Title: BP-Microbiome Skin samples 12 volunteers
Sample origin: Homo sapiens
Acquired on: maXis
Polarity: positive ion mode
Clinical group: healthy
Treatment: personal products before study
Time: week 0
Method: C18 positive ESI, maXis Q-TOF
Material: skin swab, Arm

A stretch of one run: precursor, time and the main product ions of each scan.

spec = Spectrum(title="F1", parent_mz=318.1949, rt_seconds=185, x=np.array([89.058,102.066,177.113,133.084,199.129,131.068,218.092,155.097,191.039,146.093]), y=np.array([100.0,89.6,88.2,85.4,71.8,35.4,34.1,31.4,31.4,29.5]))

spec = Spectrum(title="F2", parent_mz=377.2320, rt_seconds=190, x=np.array([89.058,360.201,360.705,133.085,371.194,177.114,230.113,368.724,341.207,263.143]), y=np.array([100.0,97.1,76.0,72.9,52.9,40.3,39.7,34.9,27.7,26.3]))

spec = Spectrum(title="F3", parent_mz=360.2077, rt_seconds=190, x=np.array([89.059,177.110,210.113,166.088,351.202,144.074,133.083,219.125,188.102,265.160]), y=np.array([100.0,51.7,40.7,37.5,33.5,31.3,29.2,29.0,27.3,22.5]))

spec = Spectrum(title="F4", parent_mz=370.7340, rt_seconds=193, x=np.array([177.112,89.059,133.086,362.224,199.122,155.099,102.068,221.139,211.168,340.704]), y=np.array([100.0,87.2,75.5,37.1,29.0,22.8,22.1,20.8,18.1,17.5]))

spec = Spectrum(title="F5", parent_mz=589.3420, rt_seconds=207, x=np.array([133.085,177.110,589.340,89.060,195.124,287.149,578.313,199.096,437.237,113.061]), y=np.array([100.0,98.9,57.3,40.0,39.2,39.2,32.2,31.3,31.1,25.7]))

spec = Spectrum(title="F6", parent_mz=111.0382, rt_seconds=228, x=np.array([97.026,88.021,87.009,99.012,100.030,109.031,88.005,102.035,79.019,98.108]), y=np.array([100.0,93.5,61.6,52.2,52.2,48.6,47.8,42.0,41.3,33.3]))

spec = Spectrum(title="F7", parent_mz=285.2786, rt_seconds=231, x=np.array([285.279,246.034,256.063,207.056,247.136,226.100,139.112,139.072,193.133,120.066]), y=np.array([100.0,61.9,56.3,50.0,48.4,40.5,39.7,38.9,38.1,34.9]))

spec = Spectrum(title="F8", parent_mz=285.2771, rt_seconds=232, x=np.array([285.278,205.090,211.069,131.104,97.063,152.057,103.078,117.100,217.042,226.124]), y=np.array([100.0,57.1,51.6,46.8,45.2,44.4,41.3,41.3,41.3,41.3]))

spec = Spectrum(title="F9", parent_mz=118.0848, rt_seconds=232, x=np.array([118.086,115.499]), y=np.array([100.0,17.8]))

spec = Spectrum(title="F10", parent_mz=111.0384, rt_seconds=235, x=np.array([99.010,97.028,87.002,88.020,81.935,79.019,87.039,87.066,99.896]), y=np.array([100.0,94.2,87.2,79.1,62.8,59.3,45.3,20.9,11.6]))

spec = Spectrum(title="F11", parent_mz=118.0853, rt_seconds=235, x=np.array([118.086,101.057]), y=np.array([100.0,18.1]))

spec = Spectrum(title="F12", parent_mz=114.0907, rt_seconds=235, x=np.array([114.089,109.917,90.946,97.067]), y=np.array([100.0,17.4,15.6,12.9]))

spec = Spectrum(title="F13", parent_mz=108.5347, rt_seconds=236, x=np.array([98.514,91.027]), y=np.array([100.0,9.7]))

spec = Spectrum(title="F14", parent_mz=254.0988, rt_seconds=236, x=np.array([254.099,172.096,243.137,208.937,95.087,147.080,174.081,233.039,127.153,213.104]), y=np.array([100.0,55.8,50.3,44.8,43.7,38.1,34.8,31.5,29.8,27.6]))

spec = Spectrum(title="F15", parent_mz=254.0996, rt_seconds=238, x=np.array([254.099,172.092,181.125,155.052,137.133,248.043,86.063,239.124,160.921,213.008]), y=np.array([100.0,89.9,57.8,56.9,55.0,54.2,53.2,50.4,49.5,44.9]))

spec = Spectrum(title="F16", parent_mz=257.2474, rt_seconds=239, x=np.array([257.244,239.271,123.121,85.061,186.041,235.998,215.983,98.102,240.188,203.054]), y=np.array([100.0,40.1,37.5,36.8,32.2,27.0,25.7,25.0,23.0,22.4]))

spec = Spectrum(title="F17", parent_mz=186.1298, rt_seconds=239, x=np.array([163.112,186.129,164.110,77.005,181.147,145.107,162.048,161.974,173.995,134.900]), y=np.array([100.0,72.1,64.3,59.7,53.9,48.0,45.5,44.2,44.2,40.3]))

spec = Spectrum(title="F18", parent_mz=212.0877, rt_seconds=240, x=np.array([212.088,195.121,165.165,200.096,130.084,199.071,202.106,162.131,136.977,157.024]), y=np.array([100.0,68.8,53.6,47.8,46.4,44.9,43.5,42.7,42.0,39.8]))

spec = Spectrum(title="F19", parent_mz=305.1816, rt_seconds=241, x=np.array([245.148,246.151,159.101,255.024,281.046,175.014,199.172,247.155,241.086,195.133]), y=np.array([100.0,35.4,32.3,25.0,24.6,24.1,24.1,23.7,20.3,19.4]))

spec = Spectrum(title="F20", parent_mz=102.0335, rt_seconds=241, x=np.array([86.060,88.027,79.018,97.027,90.997]), y=np.array([100.0,82.4,79.1,60.4,51.7]))

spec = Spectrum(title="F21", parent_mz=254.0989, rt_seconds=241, x=np.array([254.099,172.096,133.102,235.169,124.043,186.117,83.089,95.085,87.042,252.118]), y=np.array([100.0,46.7,36.2,31.4,24.3,23.3,22.4,20.9,20.0,20.0]))

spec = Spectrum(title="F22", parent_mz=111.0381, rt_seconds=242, x=np.array([109.014,97.033,79.016,99.009,100.025,87.003]), y=np.array([100.0,96.0,94.7,92.1,60.5,40.8]))

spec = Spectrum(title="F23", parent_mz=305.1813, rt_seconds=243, x=np.array([245.151,113.063,144.082,247.802,232.124,246.152,91.052,155.020,244.888,237.084]), y=np.array([100.0,54.4,25.5,24.8,23.7,23.4,21.9,21.9,21.9,20.1]))

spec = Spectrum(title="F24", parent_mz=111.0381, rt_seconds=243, x=np.array([97.028,88.024,79.019,102.029,109.039,96.010]), y=np.array([100.0,69.7,65.1,49.5,46.8,36.7]))

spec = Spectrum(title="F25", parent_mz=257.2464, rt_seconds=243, x=np.array([212.199,103.074,163.076,240.145,211.057,85.099,213.211,217.995,242.935,215.131]), y=np.array([100.0,56.5,39.9,31.0,26.0,23.3,23.3,22.9,20.6,19.3]))

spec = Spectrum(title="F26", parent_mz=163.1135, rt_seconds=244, x=np.array([107.051,145.100,143.041,160.030,137.056,149.022,139.986,106.035,133.062,163.117]), y=np.array([100.0,98.9,88.4,76.8,74.4,67.5,66.3,65.1,64.0,61.7]))

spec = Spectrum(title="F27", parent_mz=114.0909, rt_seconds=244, x=np.array([114.090,103.943]), y=np.array([100.0,7.3]))

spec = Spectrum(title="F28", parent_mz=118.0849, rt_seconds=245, x=np.array([118.085,100.021,100.995]), y=np.array([100.0,14.7,12.6]))

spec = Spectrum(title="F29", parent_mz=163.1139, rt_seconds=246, x=np.array([163.111,78.001,135.055,99.065,137.846,127.092,149.068,86.058,146.108,144.003]), y=np.array([100.0,81.3,78.5,75.6,64.5,63.5,61.7,60.7,57.9,54.2]))

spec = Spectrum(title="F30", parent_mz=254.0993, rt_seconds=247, x=np.array([254.101,172.100,189.129,133.087,174.108,119.077,239.150,230.014,109.062,169.985]), y=np.array([100.0,76.3,53.3,42.6,37.3,32.5,32.0,30.8,28.4,28.4]))

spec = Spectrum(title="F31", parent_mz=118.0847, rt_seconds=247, x=np.array([118.086,113.970,116.063]), y=np.array([100.0,21.7,20.7]))

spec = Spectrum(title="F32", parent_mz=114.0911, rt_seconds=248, x=np.array([114.091,113.912,113.071,113.133]), y=np.array([100.0,17.1,16.8,4.5]))

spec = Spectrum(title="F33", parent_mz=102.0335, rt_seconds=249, x=np.array([97.028,88.023,100.031]), y=np.array([100.0,73.6,39.9]))

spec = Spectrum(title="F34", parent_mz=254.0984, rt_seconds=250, x=np.array([172.096,163.074,204.015,245.109,185.001,194.078,121.098,195.097,165.160,127.072]), y=np.array([100.0,68.0,64.0,63.2,52.0,49.6,47.2,46.4,43.2,42.4]))

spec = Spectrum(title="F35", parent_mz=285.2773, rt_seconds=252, x=np.array([105.080,249.922,142.118,85.096,227.060,117.089,243.031,246.137,263.074,202.103]), y=np.array([100.0,91.3,88.9,85.2,72.8,67.9,67.9,65.4,65.4,54.3]))

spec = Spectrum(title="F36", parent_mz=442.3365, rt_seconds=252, x=np.array([311.125,211.048,175.132,423.254,147.085,212.086,267.217,440.147,256.085,105.069]), y=np.array([100.0,95.5,86.4,83.3,81.8,81.8,81.8,78.8,77.3,71.2]))

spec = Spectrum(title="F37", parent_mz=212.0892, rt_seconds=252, x=np.array([186.999,130.088,201.084,117.085,212.089,127.072,195.122,127.964,171.101,140.996]), y=np.array([100.0,82.3,82.3,78.8,76.4,69.4,65.9,64.7,64.7,60.0]))

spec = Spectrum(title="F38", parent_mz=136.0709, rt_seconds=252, x=np.array([136.070,133.976,91.052]), y=np.array([100.0,50.9,21.1]))

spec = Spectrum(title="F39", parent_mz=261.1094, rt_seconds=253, x=np.array([261.112,243.159,108.088,187.146,209.158,105.070,197.115,125.095,218.089,219.065]), y=np.array([100.0,34.6,28.4,25.1,24.7,23.0,18.1,16.1,14.8,14.8]))

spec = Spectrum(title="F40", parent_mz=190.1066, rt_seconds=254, x=np.array([130.083,113.942,190.106,172.977,135.972,128.103,154.135,171.031,182.047,172.094]), y=np.array([100.0,67.9,55.4,54.4,51.8,45.5,43.8,41.1,33.0,31.2]))

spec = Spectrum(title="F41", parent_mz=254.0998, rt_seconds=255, x=np.array([213.139,238.166,206.187,172.095,175.035,201.033,173.094,96.088,204.092,226.085]), y=np.array([100.0,100.0,98.6,94.4,91.6,91.6,84.5,83.1,83.1,77.5]))

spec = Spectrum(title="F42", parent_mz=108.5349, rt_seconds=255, x=np.array([98.025,96.010,107.014]), y=np.array([100.0,87.3,31.7]))

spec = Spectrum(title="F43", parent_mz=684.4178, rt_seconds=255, x=np.array([684.409,645.310,211.095,177.116,369.200,581.163,337.143,481.179,508.259,566.302]), y=np.array([100.0,47.7,43.9,43.2,40.2,40.2,39.4,39.4,39.4,39.4]))

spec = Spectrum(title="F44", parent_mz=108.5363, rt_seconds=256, x=np.array([87.001,98.027,98.887]), y=np.array([100.0,67.0,24.0]))

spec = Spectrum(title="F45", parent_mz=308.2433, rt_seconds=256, x=np.array([291.218,169.048,157.126,162.005,292.234,175.145,147.116,185.973,268.125,113.057]), y=np.array([100.0,60.3,44.3,43.5,38.2,36.6,35.1,35.1,34.4,32.1]))

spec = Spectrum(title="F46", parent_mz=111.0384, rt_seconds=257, x=np.array([99.012,88.024,97.030,87.001,102.035,106.033]), y=np.array([100.0,74.6,45.7,35.5,30.0,25.9]))

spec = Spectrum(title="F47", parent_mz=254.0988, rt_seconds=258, x=np.array([254.101,172.096,112.076,226.055,113.059,169.920,195.171,133.085,196.114,252.146]), y=np.array([100.0,63.2,46.5,45.8,40.3,39.6,38.2,36.1,35.4,34.0]))

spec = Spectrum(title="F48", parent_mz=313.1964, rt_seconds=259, x=np.array([313.200,155.109,137.031,297.202,295.190,189.112,140.143,277.217,203.113,254.096]), y=np.array([100.0,35.6,32.7,28.8,27.3,25.9,25.4,25.4,24.4,24.4]))

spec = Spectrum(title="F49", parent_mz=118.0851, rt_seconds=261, x=np.array([118.085,118.115,116.965,117.956]), y=np.array([100.0,17.8,12.3,11.1]))

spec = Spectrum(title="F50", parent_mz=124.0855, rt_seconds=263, x=np.array([124.089,91.026,97.100,100.031,107.105,82.020,90.021,105.931,120.053]), y=np.array([100.0,62.2,42.8,37.2,36.7,31.7,27.2,23.9,7.8]))

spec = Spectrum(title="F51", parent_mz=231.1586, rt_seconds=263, x=np.array([172.092,109.047,87.042,173.100,185.050,207.005,170.076,188.970,202.949,159.043]), y=np.array([100.0,34.5,32.0,29.5,29.5,29.0,28.0,27.5,27.5,26.5]))

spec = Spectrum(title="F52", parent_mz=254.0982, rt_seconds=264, x=np.array([172.099,254.101,227.153,186.117,189.996,173.089,177.161,185.123,239.145,195.097]), y=np.array([100.0,41.5,40.8,39.6,33.5,32.3,31.7,31.7,29.9,29.3]))

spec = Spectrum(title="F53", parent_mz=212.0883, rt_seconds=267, x=np.array([130.082,212.089,133.085,173.112,164.038,193.036,195.123,170.953,147.114,192.997]), y=np.array([100.0,80.6,50.3,39.6,35.3,34.5,33.8,31.7,22.3,19.4]))

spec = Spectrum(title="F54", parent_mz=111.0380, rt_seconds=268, x=np.array([87.004,97.032,88.026,99.012,106.031,79.017,96.004,109.035,81.935,100.015]), y=np.array([100.0,84.7,59.7,58.9,54.1,53.2,51.6,46.0,38.7,34.7]))

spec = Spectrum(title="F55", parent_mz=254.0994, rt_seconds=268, x=np.array([172.099,254.102,239.148,85.113,198.062,221.118,219.143,135.041,236.231,211.022]), y=np.array([100.0,80.6,60.6,52.1,42.4,37.0,35.8,35.2,33.3,32.7]))

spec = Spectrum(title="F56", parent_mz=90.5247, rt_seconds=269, x=np.array([79.014,88.022]), y=np.array([100.0,86.9]))

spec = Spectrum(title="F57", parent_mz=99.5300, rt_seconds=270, x=np.array([79.021,97.008,97.033]), y=np.array([100.0,77.3,64.8]))

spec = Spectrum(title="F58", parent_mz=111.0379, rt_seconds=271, x=np.array([88.022,100.034,97.008,99.009,97.026,86.999,86.967,79.021,102.027,98.962]), y=np.array([100.0,72.7,68.4,60.7,53.0,48.7,45.3,44.4,44.4,41.9]))

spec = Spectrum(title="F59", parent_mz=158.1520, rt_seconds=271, x=np.array([158.151,97.098,100.073,90.990,96.975,142.122,115.982,102.087]), y=np.array([100.0,45.8,38.7,38.1,34.2,33.5,31.6,12.3]))

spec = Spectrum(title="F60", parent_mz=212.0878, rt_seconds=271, x=np.array([89.060,157.101,154.968,193.000,204.939,119.081,130.083,149.132,212.090,169.990]), y=np.array([100.0,94.0,71.1,71.1,65.1,62.6,61.4,59.0,59.0,50.6]))

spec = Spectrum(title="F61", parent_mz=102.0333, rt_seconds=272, x=np.array([88.021,79.017,90.526,97.029,99.530]), y=np.array([100.0,51.7,35.7,35.7,30.8]))

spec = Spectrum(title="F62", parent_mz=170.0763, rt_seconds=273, x=np.array([134.036,170.078,164.979,84.043,85.028,137.056,151.107,128.069]), y=np.array([100.0,56.3,41.8,40.9,40.0,39.1,39.1,34.5]))

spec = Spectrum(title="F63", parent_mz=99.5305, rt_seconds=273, x=np.array([79.018,90.523,97.026,81.522,97.663]), y=np.array([100.0,96.8,96.8,68.3,39.7]))

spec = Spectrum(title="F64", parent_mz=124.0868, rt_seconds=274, x=np.array([124.087,91.027,103.031,82.021,88.022,80.051]), y=np.array([100.0,53.1,44.2,42.5,42.5,17.7]))

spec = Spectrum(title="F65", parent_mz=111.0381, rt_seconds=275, x=np.array([111.039,108.016,87.002,99.014,100.029,96.008,97.026,88.024,79.017,99.031]), y=np.array([100.0,91.6,90.4,89.2,81.9,79.5,77.1,73.5,69.9,34.9]))

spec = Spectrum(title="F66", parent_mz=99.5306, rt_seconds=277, x=np.array([88.018,97.026]), y=np.array([100.0,92.6]))

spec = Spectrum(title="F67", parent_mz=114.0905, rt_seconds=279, x=np.array([114.090,85.008]), y=np.array([100.0,11.4]))

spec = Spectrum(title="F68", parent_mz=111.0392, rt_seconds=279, x=np.array([97.028,87.008,77.996,88.022,99.011,99.979]), y=np.array([100.0,92.9,89.4,84.7,56.5,12.9]))

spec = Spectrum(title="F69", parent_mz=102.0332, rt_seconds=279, x=np.array([97.026,88.021,79.018,90.999,89.053,99.904,100.033,97.124,82.013]), y=np.array([100.0,87.4,79.7,72.2,68.4,63.3,63.3,31.6,17.7]))

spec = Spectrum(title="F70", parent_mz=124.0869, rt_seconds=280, x=np.array([124.088,105.950,106.054,121.092,91.022]), y=np.array([100.0,32.9,30.5,20.1,7.3]))

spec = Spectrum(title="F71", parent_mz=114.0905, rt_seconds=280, x=np.array([114.092,80.057]), y=np.array([100.0,11.7]))

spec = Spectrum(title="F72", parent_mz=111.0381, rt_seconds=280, x=np.array([89.940,88.026,99.013,100.035,79.018,96.008,97.010,97.026]), y=np.array([100.0,95.4,95.4,80.2,76.8,70.9,67.4,45.3]))

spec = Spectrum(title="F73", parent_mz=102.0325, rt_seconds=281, x=np.array([88.023,79.018,83.053,97.028,84.959,87.945]), y=np.array([100.0,68.2,45.2,41.5,37.0,21.5]))

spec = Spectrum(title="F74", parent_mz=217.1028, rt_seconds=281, x=np.array([217.105,158.084,111.986,153.063,198.158,153.108,111.118,191.146]), y=np.array([100.0,33.3,29.0,28.0,28.0,24.2,23.1,16.7]))

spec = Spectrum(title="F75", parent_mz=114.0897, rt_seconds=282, x=np.array([114.090,96.084,97.991]), y=np.array([100.0,13.7,10.6]))

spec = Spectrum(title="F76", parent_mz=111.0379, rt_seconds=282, x=np.array([88.023,99.013,97.006,87.006,97.026,100.053,79.018]), y=np.array([100.0,69.0,54.2,48.6,42.3,39.4,19.0]))

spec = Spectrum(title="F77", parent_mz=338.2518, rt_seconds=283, x=np.array([180.087,281.253,320.191,243.168,227.170,210.119,145.048,301.108,192.098,163.058]), y=np.array([100.0,89.4,82.3,76.5,73.0,71.8,62.3,62.3,61.2,60.0]))

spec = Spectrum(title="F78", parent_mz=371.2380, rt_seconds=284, x=np.array([371.239,240.225,329.192,330.191,159.869,270.862,369.250,325.008,351.242,327.194]), y=np.array([100.0,25.3,22.6,21.1,20.6,17.5,17.0,14.5,14.5,13.5]))

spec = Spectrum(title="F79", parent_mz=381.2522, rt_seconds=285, x=np.array([381.253,115.112,121.114,107.088,173.151,308.882,323.240,360.203,364.289,318.277]), y=np.array([100.0,71.8,47.4,41.7,41.7,40.4,39.7,38.5,38.5,37.2]))

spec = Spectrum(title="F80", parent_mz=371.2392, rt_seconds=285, x=np.array([371.239,173.133,199.054,357.796,241.173,240.227,352.171,270.235,329.188,354.240]), y=np.array([100.0,12.7,12.5,11.8,11.1,10.0,10.0,8.8,8.3,8.3]))

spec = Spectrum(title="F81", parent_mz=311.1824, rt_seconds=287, x=np.array([311.184,121.887,251.122,204.089,244.721,205.113,173.131,294.123,239.056,287.068]), y=np.array([100.0,54.6,47.7,43.1,42.3,41.5,40.8,39.2,38.5,38.5]))

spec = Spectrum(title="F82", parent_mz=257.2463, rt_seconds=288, x=np.array([101.061,219.033,97.100,233.021,114.097,177.164,220.211,178.960,239.152,196.089]), y=np.array([100.0,92.5,89.6,89.6,77.6,76.1,67.2,65.7,61.2,49.3]))

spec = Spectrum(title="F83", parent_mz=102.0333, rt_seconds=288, x=np.array([88.021,84.961,100.031,97.025,79.017,91.026,88.893,92.886]), y=np.array([100.0,25.8,25.4,25.0,23.4,21.5,10.9,10.5]))

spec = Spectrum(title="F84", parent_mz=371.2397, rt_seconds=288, x=np.array([147.068,371.240,355.266,310.284,140.065,246.091,283.123,331.219,155.107,318.249]), y=np.array([100.0,84.3,59.1,52.2,50.4,50.4,50.4,49.6,47.8,46.1]))

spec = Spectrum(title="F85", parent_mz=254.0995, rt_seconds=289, x=np.array([172.098,139.040,87.045,245.137,202.058,162.056,147.119,139.107,232.985,237.176]), y=np.array([100.0,89.6,53.7,43.3,41.8,39.6,38.8,37.3,37.3,37.3]))

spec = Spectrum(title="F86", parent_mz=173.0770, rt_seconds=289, x=np.array([114.091,106.068,173.075,118.940,163.034,149.936,137.961,148.976,160.962]), y=np.array([100.0,45.1,42.3,41.6,35.2,30.3,28.2,26.8,21.8]))

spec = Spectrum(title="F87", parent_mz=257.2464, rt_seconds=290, x=np.array([257.244,111.114,85.095,89.060,135.099,238.224,140.068,240.158,115.074,113.091]), y=np.array([100.0,44.3,35.3,32.3,32.3,32.3,31.1,31.1,29.3,28.7]))

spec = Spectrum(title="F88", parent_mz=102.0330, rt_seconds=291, x=np.array([88.024,97.028,79.018,100.031,84.959]), y=np.array([100.0,42.2,26.3,23.1,20.6]))

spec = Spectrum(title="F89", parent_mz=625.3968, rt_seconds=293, x=np.array([171.138,616.888,619.365,89.060,619.868,331.175,199.119,333.239,586.356,622.028]), y=np.array([100.0,70.5,56.9,33.4,33.4,29.8,23.5,23.2,22.9,22.9]))

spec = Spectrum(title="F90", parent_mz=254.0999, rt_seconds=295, x=np.array([172.096,254.097,212.069,238.102,114.089,231.927,155.070,170.977,197.062,237.222]), y=np.array([100.0,78.3,36.8,34.9,29.2,25.0,22.6,22.2,19.3,12.3]))

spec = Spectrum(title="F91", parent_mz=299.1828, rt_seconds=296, x=np.array([299.182,280.265,240.232,109.103,129.097,283.150,283.261,89.060,283.184,116.006]), y=np.array([100.0,10.1,9.4,7.8,7.2,6.9,6.9,6.8,6.7,6.4]))

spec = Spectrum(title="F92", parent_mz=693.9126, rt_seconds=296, x=np.array([171.137,693.911,685.897,683.410,682.922,685.390,133.086,691.446,674.915,127.112]), y=np.array([100.0,28.3,19.6,17.9,16.9,13.5,12.8,12.2,11.3,11.2]))

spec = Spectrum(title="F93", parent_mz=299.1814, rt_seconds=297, x=np.array([299.181,283.173,246.190,224.173,257.248,265.138,280.277,128.126,262.194,237.176]), y=np.array([100.0,9.4,9.0,8.9,7.9,7.9,7.1,6.8,6.6,6.5]))

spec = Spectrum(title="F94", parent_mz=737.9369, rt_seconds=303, x=np.array([171.136,133.086,737.933,729.425,172.144,735.467,727.944,726.960,735.963,89.062]), y=np.array([100.0,26.6,22.1,20.1,19.0,19.0,12.5,11.8,11.7,10.7]))

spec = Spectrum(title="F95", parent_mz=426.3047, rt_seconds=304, x=np.array([171.137,409.281,172.142,426.307,92.900,171.083,341.259,347.249,410.285,177.108]), y=np.array([100.0,22.9,16.7,8.5,7.9,6.6,6.6,6.6,6.4,6.3]))

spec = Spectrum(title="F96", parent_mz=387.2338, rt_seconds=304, x=np.array([387.234,342.163,379.110,305.165,277.227,345.199,165.879,369.227,107.084,243.115]), y=np.array([100.0,12.4,12.2,11.1,10.7,10.1,9.9,9.8,9.4,9.4]))

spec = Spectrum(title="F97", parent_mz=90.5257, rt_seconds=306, x=np.array([88.524,88.024,79.481,78.839]), y=np.array([100.0,95.6,88.4,36.2]))

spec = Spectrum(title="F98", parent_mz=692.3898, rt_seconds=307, x=np.array([692.388,171.138,177.114,683.424,547.287,172.141,579.004,689.451,665.756,661.342]), y=np.array([100.0,12.4,11.7,10.6,10.2,10.0,10.0,10.0,9.9,9.4]))

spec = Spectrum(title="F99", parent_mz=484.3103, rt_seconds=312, x=np.array([171.137,172.141,133.086,484.313,134.089,478.269,89.058,478.776,475.791,109.097]), y=np.array([100.0,14.0,13.3,11.7,11.5,9.2,7.7,7.5,7.1,6.8]))

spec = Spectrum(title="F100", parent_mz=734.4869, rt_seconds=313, x=np.array([171.137,734.489,172.140,509.083,119.083,676.896,717.457,559.947,397.262,215.160]), y=np.array([100.0,67.9,21.7,15.5,13.7,13.7,13.7,13.1,12.8,12.6]))
